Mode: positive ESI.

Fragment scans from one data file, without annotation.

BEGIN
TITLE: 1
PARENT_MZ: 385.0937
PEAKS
mz 57.071 intens 5
mz 84.960 intens 100
mz 86.097 intens 2
mz 95.050 intens 13
mz 102.128 intens 6
mz 140.047 intens 9
mz 155.070 intens 9
mz 168.043 intens 10
mz 183.067 intens 12
mz 184.074 intens 94
mz 185.078 intens 3
END

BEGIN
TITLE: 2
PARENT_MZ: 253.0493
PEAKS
mz 57.071 intens 6
mz 84.960 intens 100
mz 86.097 intens 3
mz 95.050 intens 11
mz 102.128 intens 6
mz 155.070 intens 8
mz 184.074 intens 99
mz 185.078 intens 3
END

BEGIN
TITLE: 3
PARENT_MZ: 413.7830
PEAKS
mz 57.071 intens 5
mz 84.960 intens 100
mz 95.050 intens 10
mz 102.128 intens 6
mz 140.047 intens 5
mz 155.071 intens 7
mz 168.042 intens 6
mz 183.066 intens 8
END

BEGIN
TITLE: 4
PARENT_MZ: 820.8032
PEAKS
mz 90.977 intens 100
mz 106.951 intens 11
mz 122.925 intens 2
mz 158.965 intens 28
mz 174.939 intens 2
mz 219.084 intens 1
mz 242.927 intens 7
END

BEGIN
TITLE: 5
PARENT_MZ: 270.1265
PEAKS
mz 84.960 intens 100
mz 102.128 intens 5
END

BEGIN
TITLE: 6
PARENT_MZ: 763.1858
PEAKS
mz 84.961 intens 100
mz 760.588 intens 1
END

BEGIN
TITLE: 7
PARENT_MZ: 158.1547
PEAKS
mz 57.071 intens 13
mz 84.960 intens 100
END

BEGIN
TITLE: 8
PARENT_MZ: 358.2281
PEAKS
mz 57.071 intens 11
mz 84.960 intens 76
mz 86.097 intens 2
mz 89.060 intens 2
mz 102.128 intens 4
mz 184.074 intens 100
mz 185.079 intens 3
END

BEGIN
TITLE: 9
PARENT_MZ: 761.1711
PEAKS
mz 57.071 intens 9
mz 84.960 intens 77
mz 86.097 intens 2
mz 89.060 intens 2
mz 102.128 intens 4
mz 184.074 intens 100
mz 185.078 intens 3
END

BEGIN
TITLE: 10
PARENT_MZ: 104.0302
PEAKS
mz 58.066 intens 100
END

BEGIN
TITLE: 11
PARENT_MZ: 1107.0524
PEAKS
mz 57.071 intens 10
mz 84.960 intens 100
mz 102.128 intens 6
END

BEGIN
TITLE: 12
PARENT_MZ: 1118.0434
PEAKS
mz 57.071 intens 10
mz 84.960 intens 100
mz 86.097 intens 3
mz 102.128 intens 6
mz 1107.084 intens 1
END

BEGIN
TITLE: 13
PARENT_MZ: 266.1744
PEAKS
mz 57.071 intens 11
mz 84.960 intens 100
mz 86.097 intens 3
mz 102.128 intens 6
END

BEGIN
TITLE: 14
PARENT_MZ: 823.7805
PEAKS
mz 90.977 intens 100
mz 106.951 intens 11
mz 122.925 intens 2
mz 150.015 intens 1
mz 158.965 intens 28
mz 174.939 intens 2
mz 216.925 intens 13
mz 218.922 intens 3
mz 219.084 intens 1
mz 226.953 intens 46
mz 232.898 intens 3
mz 242.927 intens 7
mz 362.930 intens 2
END

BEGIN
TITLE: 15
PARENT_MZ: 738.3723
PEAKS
mz 57.071 intens 7
mz 84.960 intens 71
mz 86.097 intens 2
mz 102.128 intens 4
mz 184.074 intens 100
END

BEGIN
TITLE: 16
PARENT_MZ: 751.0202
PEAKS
mz 57.071 intens 10
mz 84.960 intens 100
mz 102.128 intens 6
END

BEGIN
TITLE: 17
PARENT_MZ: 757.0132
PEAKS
mz 57.071 intens 7
mz 84.960 intens 71
mz 86.097 intens 2
mz 102.128 intens 4
mz 184.074 intens 100
mz 185.078 intens 3
END

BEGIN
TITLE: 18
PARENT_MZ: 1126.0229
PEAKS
mz 57.071 intens 6
mz 84.960 intens 68
mz 86.097 intens 2
mz 102.128 intens 4
mz 184.074 intens 100
mz 185.078 intens 3
mz 760.587 intens 1
mz 1107.587 intens 1
END

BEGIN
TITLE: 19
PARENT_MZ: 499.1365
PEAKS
mz 57.071 intens 5
mz 84.960 intens 60
mz 86.097 intens 2
mz 89.060 intens 1
mz 102.128 intens 4
mz 134.061 intens 42
mz 135.064 intens 3
mz 165.080 intens 1
mz 184.074 intens 100
mz 185.078 intens 3
END

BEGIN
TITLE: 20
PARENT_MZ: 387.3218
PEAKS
mz 134.061 intens 100
mz 135.064 intens 6
mz 165.080 intens 12
END

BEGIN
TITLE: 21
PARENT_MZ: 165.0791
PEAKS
mz 79.055 intens 1
mz 84.961 intens 46
mz 106.066 intens 6
mz 134.061 intens 100
mz 135.064 intens 7
mz 165.080 intens 13
END

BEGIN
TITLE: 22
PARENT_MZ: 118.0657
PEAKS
mz 57.071 intens 5
mz 79.055 intens 2
mz 84.960 intens 100
mz 89.061 intens 2
mz 102.128 intens 6
mz 106.066 intens 14
mz 115.088 intens 1
END

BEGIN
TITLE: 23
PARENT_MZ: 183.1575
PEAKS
mz 57.071 intens 3
mz 84.960 intens 51
mz 89.061 intens 1
mz 102.128 intens 3
mz 106.066 intens 7
mz 134.061 intens 100
mz 135.064 intens 7
mz 165.080 intens 12
END

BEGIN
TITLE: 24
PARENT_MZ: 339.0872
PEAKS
mz 84.961 intens 51
mz 86.097 intens 2
mz 102.129 intens 4
mz 134.061 intens 52
mz 135.064 intens 3
mz 165.081 intens 6
mz 184.074 intens 100
mz 185.078 intens 3
END

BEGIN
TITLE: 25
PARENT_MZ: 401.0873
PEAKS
mz 186.078 intens 100
mz 318.088 intens 23
END

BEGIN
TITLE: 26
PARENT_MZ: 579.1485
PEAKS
mz 86.097 intens 100
mz 186.078 intens 12
mz 361.290 intens 6
mz 478.333 intens 5
END

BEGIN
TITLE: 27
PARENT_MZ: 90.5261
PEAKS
mz 57.071 intens 5
mz 84.960 intens 100
mz 86.097 intens 4
END

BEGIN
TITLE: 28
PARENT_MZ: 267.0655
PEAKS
mz 57.071 intens 3
mz 84.960 intens 49
mz 102.129 intens 3
mz 184.074 intens 100
mz 185.078 intens 3
END

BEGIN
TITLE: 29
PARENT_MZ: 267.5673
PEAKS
mz 84.960 intens 100
END

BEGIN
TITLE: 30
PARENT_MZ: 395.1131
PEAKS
mz 133.087 intens 6
mz 317.084 intens 100
mz 395.118 intens 4
END
